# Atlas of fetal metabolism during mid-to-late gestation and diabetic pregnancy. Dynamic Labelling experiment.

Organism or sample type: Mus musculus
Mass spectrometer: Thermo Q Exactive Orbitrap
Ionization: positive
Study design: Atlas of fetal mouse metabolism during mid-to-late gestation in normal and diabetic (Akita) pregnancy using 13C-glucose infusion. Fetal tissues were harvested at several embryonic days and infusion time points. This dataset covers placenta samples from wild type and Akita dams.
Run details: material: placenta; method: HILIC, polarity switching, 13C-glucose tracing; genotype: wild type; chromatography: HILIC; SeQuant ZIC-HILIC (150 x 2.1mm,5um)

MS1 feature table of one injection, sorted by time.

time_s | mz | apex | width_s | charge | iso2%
1278 | 256.9331 | 1.7e4 | 297 | - | -
1278 | 221.0168 | 7.8e3 | 307 | - | -
1278 | 810.7387 | 5.6e3 | 259 | - | -
1278 | 130.0498 | 5.1e3 | 415 | - | -
1278 | 222.9629 | 4.4e3 | 103 | - | -
1278 | 298.9590 | 3.8e3 | 206 | - | -
1278 | 198.9298 | 3.1e3 | 59 | - | -
1278 | 152.1069 | 2.8e3 | 20 | - | -
1278 | 658.7870 | 2.6e3 | 30 | - | -
1281 | 212.1031 | 3.4e4 | 56 | - | -
1281 | 297.9595 | 2.9e4 | 334 | - | -
1281 | 220.1816 | 6.2e3 | 439 | - | -
1281 | 656.2501 | 4.9e3 | 139 | - | -
1281 | 440.8371 | 3.4e3 | 40 | - | -
1281 | 634.8297 | 3.2e3 | 40 | - | -
1281 | 182.1174 | 2.5e3 | 33 | - | -
1284 | 156.0025 | 6.6e3 | 189 | - | -
1284 | 271.1428 | 5.7e3 | 165 | - | -
1284 | 393.9051 | 4.8e3 | 209 | - | -
1284 | 258.9664 | 3.5e3 | 53 | - | -
1284 | 440.8742 | 3.2e3 | 36 | - | -
1284 | 347.9652 | 3.0e3 | 59 | - | -
1288 | 112.0755 | 6.9e3 | 29 | - | -
1288 | 498.8469 | 3.9e3 | 142 | - | -
1291 | 102.0133 | 4.4e4 | 328 | - | -
1291 | 212.0809 | 1.8e4 | 112 | - | -
1291 | 338.9071 | 1.5e4 | 215 | - | -
1291 | 143.1065 | 1.2e4 | 454 | - | -
1291 | 178.9559 | 1.0e4 | 314 | - | -
1291 | 199.9970 | 6.7e3 | 209 | - | -
1291 | 234.0890 | 5.3e3 | 69 | - | -
1291 | 269.0041 | 4.5e3 | 96 | - | -
1291 | 300.9093 | 4.2e3 | 49 | - | -
1291 | 354.2093 | 3.5e3 | 132 | - | -
1291 | 130.1226 | 3.3e3 | 46 | - | -
1291 | 172.1693 | 3.3e3 | 36 | - | -
1291 | 149.0960 | 2.7e3 | 39 | - | -
1294 | 494.8480 | 1.2e4 | 266 | - | -
1294 | 212.0768 | 9.2e3 | 109 | - | -
1294 | 224.1273 | 3.3e3 | 43 | - | -
1294 | 415.8870 | 3.1e3 | 89 | - | -
1297 | 156.9742 | 6.0e3 | 209 | - | -
1297 | 197.1169 | 2.8e3 | 43 | - | -
1301 | 214.0986 | 5.3e4 | 396 | - | -
1301 | 196.9667 | 3.6e4 | 321 | - | -
1301 | 163.0292 | 1.4e4 | 236 | - | -
1301 | 200.9502 | 1.0e4 | 284 | - | -
1301 | 275.9430 | 9.6e3 | 314 | - | -
1301 | 538.8382 | 6.1e3 | 259 | - | -
1301 | 242.1576 | 5.2e3 | 404 | - | -
1301 | 482.8465 | 3.3e3 | 36 | - | -
1304 | 416.8710 | 1.0e4 | 236 | - | -
1304 | 142.0054 | 7.6e3 | 287 | - | -
1304 | 496.8689 | 5.4e3 | 314 | - | -
1304 | 250.8914 | 4.7e3 | 33 | - | -
1304 | 264.1587 | 3.6e3 | 102 | - | -
1304 | 171.1203 | 3.4e3 | 92 | - | -
1304 | 231.1337 | 3.0e3 | 39 | - | -
1304 | 216.0947 | 3.0e3 | 46 | - | -
1307 | 95.0607 | 6.0e4 | 40 | - | -
1307 | 376.8994 | 8.9e3 | 314 | - | -
1307 | 195.9825 | 6.3e3 | 253 | - | -
1307 | 687.9243 | 4.0e3 | 112 | - | -
1307 | 322.9044 | 3.9e3 | 69 | - | -
1307 | 322.8784 | 3.7e3 | 53 | - | -
1307 | 209.0597 | 3.3e3 | 33 | - | -
1307 | 191.1638 | 3.0e3 | 30 | - | -
1307 | 96.0448 | 2.8e3 | 26 | - | -
1310 | 338.8943 | 1.0e4 | 239 | - | -
1310 | 178.9686 | 9.4e3 | 205 | - | -
1310 | 212.1172 | 4.0e3 | 40 | - | -
1310 | 240.9429 | 3.1e3 | 63 | - | -
1314 | 690.7950 | 8.8e3 | 266 | - | -
1314 | 216.0658 | 8.5e3 | 309 | - | -
1314 | 276.9405 | 7.1e3 | 273 | - | -
1314 | 366.8688 | 3.6e3 | 43 | - | -
1314 | 99.0807 | 3.4e3 | 26 | - | -
1314 | 262.1430 | 3.2e3 | 20 | - | -
1314 | 167.1428 | 2.9e3 | 23 | - | -
1314 | 774.7761 | 2.7e3 | 33 | - | -
1314 | 463.1458 | 2.4e3 | 37 | - | -
1317 | 219.9825 | 2.2e4 | 335 | - | -
1317 | 278.9275 | 8.9e3 | 260 | - | -
1317 | 162.0452 | 5.5e3 | 155 | - | -
1317 | 394.8892 | 5.1e3 | 242 | - | -
1317 | 222.9629 | 4.1e3 | 63 | - | -
1317 | 200.9384 | 3.4e3 | 96 | - | -
1317 | 240.9180 | 3.1e3 | 30 | - | -
1317 | 212.1221 | 2.6e3 | 13 | - | -
1320 | 145.0187 | 2.3e4 | 259 | - | -
1320 | 360.9016 | 6.2e3 | 199 | - | -
1324 | 136.0214 | 5.1e4 | 43 | - | -
1324 | 212.1296 | 5.3e3 | 83 | - | -
1324 | 100.9793 | 3.6e3 | 212 | - | -
1324 | 207.1742 | 2.8e3 | 27 | - | -
1324 | 516.8306 | 2.8e3 | 23 | - | -
1327 | 222.9457 | 4.0e3 | 232 | - | -
1327 | 282.9247 | 3.8e3 | 99 | - | -
1327 | 195.1380 | 3.3e3 | 53 | - | -
1327 | 131.0815 | 3.2e3 | 73 | - | -
1331 | 273.9595 | 3.5e4 | 280 | - | -
1331 | 212.0811 | 2.0e4 | 79 | - | -
1331 | 121.0189 | 1.8e4 | 189 | - | -
1331 | 139.0292 | 7.7e3 | 156 | - | -
1331 | 112.0758 | 6.7e3 | 66 | - | -
1331 | 450.0095 | 6.0e3 | 314 | - | -
1331 | 340.9150 | 4.7e3 | 331 | - | -
1331 | 175.0003 | 4.5e3 | 142 | - | -
1331 | 187.0964 | 4.2e3 | 69 | - | -
1331 | 225.1230 | 4.0e3 | 373 | - | -
1331 | 238.9348 | 3.9e3 | 79 | - | -
1331 | 165.0909 | 3.6e3 | 69 | - | -
1331 | 136.1120 | 3.3e3 | 39 | - | -
1331 | 294.0556 | 3.2e3 | 36 | - | -
1331 | 88.0220 | 2.8e3 | 20 | - | -
1331 | 298.9142 | 2.6e3 | 30 | - | -
1334 | 88.0397 | 5.7e3 | 304 | - | -
1334 | 347.9650 | 3.6e3 | 40 | - | -
1334 | 495.8475 | 2.8e3 | 36 | - | -
1334 | 130.0322 | 2.5e3 | 20 | - | -
1337 | 155.9901 | 2.5e4 | 252 | - | -
1337 | 215.0940 | 2.5e4 | 389 | - | -
1337 | 156.9866 | 1.3e4 | 139 | - | -
1337 | 199.9802 | 1.0e4 | 195 | - | -
1337 | 212.0617 | 4.9e3 | 106 | - | -
1337 | 122.0029 | 4.0e3 | 79 | - | -
1337 | 516.8577 | 3.5e3 | 56 | - | -
1337 | 151.0752 | 2.3e3 | 20 | - | -
1340 | 96.0239 | 1.2e4 | 209 | - | -
1340 | 254.0630 | 5.3e3 | 222 | - | -
1340 | 294.9177 | 3.9e3 | 139 | - | -
1344 | 274.9435 | 8.8e4 | 321 | - | -
1344 | 119.0397 | 6.7e4 | 304 | - | -
1344 | 179.9902 | 1.5e4 | 309 | - | -
1344 | 453.8705 | 1.4e4 | 205 | - | -
1344 | 212.1114 | 9.9e3 | 242 | - | -
1344 | 216.9532 | 8.3e3 | 162 | - | -
1344 | 80.0211 | 5.2e3 | 448 | - | -
1344 | 215.0159 | 4.8e3 | 239 | - | -
1344 | 234.0889 | 4.3e3 | 30 | - | -
1344 | 199.0002 | 3.5e3 | 56 | - | -
1344 | 87.0445 | 3.1e3 | 76 | - | -
1344 | 231.1337 | 3.0e3 | 27 | - | -
1344 | 121.9662 | 2.7e3 | 33 | - | -
1344 | 251.9931 | 2.5e3 | 26 | - | -
1344 | 234.9227 | 2.5e3 | 23 | - | -
1347 | 180.0025 | 1.3e4 | 202 | - | -
1347 | 278.9405 | 7.1e3 | 149 | - | -
1347 | 316.9121 | 4.9e3 | 233 | - | -
1347 | 274.9589 | 4.7e3 | 259 | - | -
1347 | 532.8321 | 3.5e3 | 30 | - | -
1347 | 295.9304 | 3.3e3 | 50 | - | -
1347 | 153.0657 | 2.9e3 | 70 | - | -
1347 | 293.9462 | 2.6e3 | 26 | - | -
1350 | 197.0167 | 5.4e4 | 273 | - | -
1350 | 274.9935 | 2.5e4 | 273 | - | -
1350 | 78.0135 | 6.5e3 | 195 | - | -
1350 | 315.9282 | 4.8e3 | 205 | - | -
1350 | 472.8660 | 3.8e3 | 30 | - | -
1350 | 377.9331 | 3.6e3 | 126 | - | -
1350 | 691.7910 | 3.2e3 | 23 | - | -
1350 | 352.9704 | 2.8e3 | 50 | - | -
1354 | 174.0007 | 7.8e4 | 222 | - | -
1354 | 351.9366 | 4.8e4 | 283 | - | -
1354 | 257.9671 | 2.9e4 | 296 | - | -
1354 | 293.9336 | 2.3e4 | 218 | - | -
1354 | 251.9777 | 1.5e4 | 212 | - | -
1354 | 234.9672 | 1.2e4 | 202 | - | -
1354 | 277.9569 | 1.1e4 | 225 | - | -
1354 | 174.9847 | 1.0e4 | 205 | - | -
1354 | 234.9511 | 9.0e3 | 192 | - | -
1354 | 235.9641 | 8.8e3 | 149 | - | -
1354 | 315.0789 | 8.6e3 | 43 | - | -
1354 | 431.8899 | 6.8e3 | 132 | - | -
1354 | 313.9411 | 6.5e3 | 142 | - | -
1354 | 471.8821 | 5.1e3 | 215 | - | -
1354 | 569.9548 | 4.9e3 | 135 | - | -
1354 | 259.9639 | 4.4e3 | 129 | - | -
1354 | 124.0505 | 3.8e3 | 165 | - | -
1354 | 373.9444 | 3.7e3 | 192 | - | -
1354 | 573.8194 | 3.5e3 | 89 | - | -
1354 | 258.9665 | 3.2e3 | 50 | - | -
1354 | 95.0399 | 3.0e3 | 76 | - | -
1354 | 137.0596 | 3.0e3 | 17 | - | -
1357 | 311.9442 | 5.9e4 | 212 | - | -
1357 | 212.1084 | 1.9e4 | 320 | - | -
1357 | 312.9436 | 8.7e3 | 215 | - | -
1357 | 260.9425 | 6.7e3 | 212 | - | -
1357 | 572.8254 | 6.1e3 | 246 | - | -
1357 | 90.0554 | 5.6e3 | 404 | - | -
1357 | 290.9173 | 5.3e3 | 263 | - | -
1357 | 275.9228 | 5.3e3 | 195 | - | -
1357 | 171.1013 | 3.8e3 | 76 | - | -
1357 | 277.0943 | 3.8e3 | 53 | - | -
1357 | 148.0603 | 3.0e3 | 26 | - | -
1357 | 96.0447 | 2.9e3 | 20 | - | -
1360 | 352.9204 | 5.0e4 | 314 | - | -
1360 | 250.9937 | 1.9e4 | 212 | - | -
1360 | 346.9811 | 1.1e4 | 70 | - | -
1360 | 294.9302 | 8.2e3 | 199 | - | -
